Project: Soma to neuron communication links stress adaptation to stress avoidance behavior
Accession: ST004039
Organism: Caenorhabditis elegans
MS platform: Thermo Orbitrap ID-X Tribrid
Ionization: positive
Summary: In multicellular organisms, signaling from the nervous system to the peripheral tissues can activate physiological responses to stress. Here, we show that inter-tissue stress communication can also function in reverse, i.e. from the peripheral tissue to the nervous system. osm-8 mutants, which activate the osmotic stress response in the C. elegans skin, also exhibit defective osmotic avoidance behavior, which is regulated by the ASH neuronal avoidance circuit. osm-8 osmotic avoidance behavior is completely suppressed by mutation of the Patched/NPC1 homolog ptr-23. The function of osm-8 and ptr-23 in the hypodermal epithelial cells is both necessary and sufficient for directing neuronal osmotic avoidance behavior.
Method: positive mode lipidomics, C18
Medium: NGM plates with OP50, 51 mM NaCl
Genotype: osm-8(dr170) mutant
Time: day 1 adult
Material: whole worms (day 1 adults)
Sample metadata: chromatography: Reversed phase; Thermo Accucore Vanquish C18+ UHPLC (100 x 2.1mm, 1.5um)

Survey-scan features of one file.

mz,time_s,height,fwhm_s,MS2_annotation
460.269,39,2.1e7,5,C26H38NO6+
308.134,39,1.4e6,6,C12H22NO8+
291.108,39,1.2e6,6,
283.175,39,9.9e5,8,
302.196,40,1.7e6,8,C15H28NO5+
416.227,40,1.5e6,6,
272.186,42,5.1e7,6,C14H26NO4+
474.285,42,4.1e7,8,
346.222,42,5.0e6,8,C17H32NO6+
516.332,42,4.6e6,6,
616.385,42,1.7e6,5,
441.332,43,3.2e6,8,C24H45N2O5+
286.201,43,1.8e6,8,C15H28NO4+
518.311,43,1.2e6,8,
267.243,43,1.2e6,8,
305.157,43,1.1e6,8,
437.193,45,1.6e7,8,
453.167,45,1.5e7,6,
867.372,45,4.2e6,6,
258.181,45,3.0e6,6,
267.060,45,2.2e6,6,
270.204,45,2.1e6,8,
514.316,45,1.2e6,8,
338.194,46,5.5e6,5,
313.089,46,2.4e6,8,C12H18NaO8+
316.199,46,1.9e6,5,
314.233,46,1.6e6,8,C17H32NO4+
585.375,46,1.4e6,6,
272.258,46,1.1e6,6,
507.341,46,1.0e6,5,C26H48N2NaO6+
274.176,46,9.5e5,6,
316.212,48,2.9e8,6,
485.359,48,2.9e7,6,C26H49N2O6+
360.238,48,6.6e6,11,
348.210,48,5.2e6,6,
555.364,48,3.6e6,9,
362.759,48,2.0e6,8,
300.217,48,1.4e6,6,C16H30NO4+
529.385,48,1.2e6,8,C28H53N2O7+
284.186,48,1.1e6,6,
547.280,49,3.4e6,8,
393.250,49,2.0e6,5,
273.167,49,1.9e6,9,
629.401,49,1.4e6,8,
260.222,49,1.3e6,8,
258.206,49,1.3e6,9,C14H28NO3+
251.185,51,4.2e6,6,
474.269,51,3.8e6,9,
643.416,51,1.3e6,11,
597.296,51,1.0e6,5,
460.254,52,2.4e6,18,
252.217,52,1.4e6,8,
342.264,54,1.1e7,8,C19H36NO4+
358.259,54,7.2e6,11,C19H36NO5+
384.772,55,8.1e6,9,
768.537,55,4.8e6,9,
353.222,55,4.0e6,6,C22H29N2O2+
300.199,55,3.8e6,8,
330.227,55,3.4e6,6,C17H32NO5+
511.410,55,1.4e6,8,C29H55N2O5+
599.390,57,2.5e7,12,
587.312,57,1.0e7,8,
619.284,58,4.7e6,9,
605.286,58,1.5e6,6,
574.286,60,1.1e6,8,
255.195,60,9.4e5,15,C15H27O3+
463.364,63,2.6e6,11,
421.317,63,2.1e6,9,
477.380,63,1.6e6,9,
419.775,63,1.6e6,6,
430.243,65,3.5e7,11,C21H36NO8+
393.286,65,6.1e6,9,
277.143,65,3.2e6,11,C16H21O4+
376.259,65,2.4e6,9,C21H34N3O3+
260.122,69,4.0e6,9,C14H18N3S+
488.301,69,3.9e6,18,
448.254,69,1.8e6,11,
432.253,69,1.7e6,12,
295.118,71,5.5e6,14,C15H19O6+
397.201,71,4.3e6,14,C24H29O5+
298.201,71,3.1e6,6,C16H28NO4+
415.197,71,2.4e6,12,
415.193,71,2.2e6,15,
415.235,71,1.4e6,12,
432.222,71,1.0e6,15,
415.211,72,3.8e8,14,
432.238,72,2.2e8,14,
846.442,72,7.0e7,11,
502.316,72,1.7e7,17,C29H44NO6+
851.397,72,1.6e7,14,
281.138,72,1.0e7,14,C15H21O5+
458.254,72,8.6e6,15,C26H36NO6+
473.265,72,8.1e6,26,
516.332,72,5.4e6,15,C30H46NO6+
270.315,72,3.4e6,9,
413.217,72,2.0e6,12,
250.118,72,1.7e6,11,
467.348,72,1.2e6,12,C26H47N2O5+
507.281,72,9.9e5,11,
460.269,74,6.5e7,20,C26H38NO6+
314.305,74,1.7e6,6,C19H40NO2+
446.254,75,1.4e6,20,
387.193,80,1.6e6,9,
526.361,89,2.3e6,12,
503.325,89,1.2e6,9,
388.242,89,1.1e6,11,
556.275,91,2.6e6,11,C27H42NO11+
442.290,91,1.7e6,12,
567.364,91,9.6e5,9,
484.254,101,1.6e7,9,
512.286,101,3.0e6,9,
489.210,101,1.6e6,9,
395.206,101,1.1e6,9,
452.322,101,1.0e6,11,
362.217,106,9.9e5,497,C17H32NO7+
478.236,107,1.2e6,11,
433.178,107,1.1e6,12,
882.569,109,3.2e6,15,
441.788,109,3.1e6,29,
378.212,109,1.2e6,497,C17H32NO8+
503.325,109,1.2e6,9,
542.324,110,4.4e6,11,LPC 20:5; C28H48NO7P [M+H]+
500.277,110,1.6e6,9,LPE 20:5; C25H42NO7P [M+H]+
713.422,116,5.4e6,9,
518.324,119,1.3e6,12,LPC 18:3; C26H48NO7P [M+H]+
267.172,122,9.6e5,12,
270.243,129,1.3e6,11,
279.159,132,5.0e7,12,
301.141,132,3.2e7,12,
579.293,132,2.7e6,11,
324.217,132,2.4e6,18,
317.115,132,2.4e6,12,C16H22KO4+
288.290,132,1.4e6,11,
544.340,133,1.3e6,20,LPC 20:4; C28H50NO7P [M+H]+
494.324,133,1.3e6,9,
482.324,144,1.7e6,11,
478.293,148,3.8e6,8,
520.340,150,3.8e6,9,LPC 18:2; C26H50NO7P [M+H]+
305.269,151,1.0e6,15,C17H37O4+
284.258,164,2.3e6,12,NAE 15:1; C17H33NO2 [M+H]+
667.951,164,1.2e6,15,
583.377,165,2.1e6,15,
466.293,168,2.3e6,8,LPE 17:1; C22H44NO7P [M+H]+
504.308,170,9.6e5,8,LPE 20:3; C25H46NO7P [M+H]+
508.340,171,9.2e6,9,
546.355,171,1.2e6,9,LPC 20:3; C28H52NO7P [M+H]+
402.358,177,2.2e6,11,C23H48NO4+
574.320,182,2.3e6,17,C32H48NO6S+
602.351,182,2.3e6,18,
522.355,182,1.4e6,9,C26H53NO7P+
466.293,182,1.3e6,8,LPE 17:1; C22H44NO7P [M+H]+
606.377,182,1.3e6,18,
583.377,188,2.7e6,11,
1165.747,188,1.3e6,9,
496.340,188,1.0e6,8,LPC 16:0; C24H50NO7P [M+H]+
676.418,189,1.1e6,11,
480.308,194,2.4e7,6,LPE 18:1; C23H46NO7P [M+H]+
339.289,194,1.3e6,8,C21H39O3+
498.804,195,2.7e6,8,
996.600,195,2.0e6,8,
529.399,197,9.5e7,9,
522.355,197,1.4e7,8,
528.393,197,5.7e6,8,
551.381,197,5.6e6,9,
454.293,197,2.1e6,8,LPE 16:0; C21H44NO7P [M+H]+
1057.791,197,2.0e6,6,
896.464,197,9.4e5,8,
620.392,205,3.7e6,12,C31H59NO9P+
487.352,206,8.2e6,6,
480.309,206,7.5e6,6,LPE 18:1; C23H46NO7P [M+H]+
508.303,208,3.3e6,8,C24H46NO8P [M+H]+
399.311,209,3.2e6,11,
850.542,209,2.9e6,9,
439.303,209,1.9e6,9,C23H44NaO6+
417.321,209,1.7e6,9,C23H45O6+
357.300,209,1.5e6,9,MG 18:1; C21H40O4 [M+H]+
462.379,209,1.4e6,11,
617.356,209,1.2e6,9,
510.355,211,2.7e6,8,
576.332,212,3.2e6,9,
531.274,212,3.2e6,9,
548.301,212,2.1e6,9,
589.327,212,1.3e6,9,
648.424,214,1.4e6,12,
662.403,215,1.2e6,11,
650.403,215,1.0e6,8,C32H61NO10P+
646.408,217,2.0e6,14,
468.309,218,3.5e6,6,LPE 17:0; C22H46NO7P [M+H]+
809.540,220,1.9e6,14,
690.434,220,1.6e6,8,
440.373,220,1.1e6,6,CAR 19:1; C26H49NO4 [M+H]+
540.029,220,1.1e6,12,
672.424,220,1.0e6,17,
725.468,221,2.6e6,14,
725.970,221,1.1e6,14,
483.647,221,1.0e6,14,
662.439,223,2.5e6,9,
654.332,224,2.0e7,6,
476.358,224,4.2e6,6,C25H50NO7+
637.305,224,4.0e6,6,
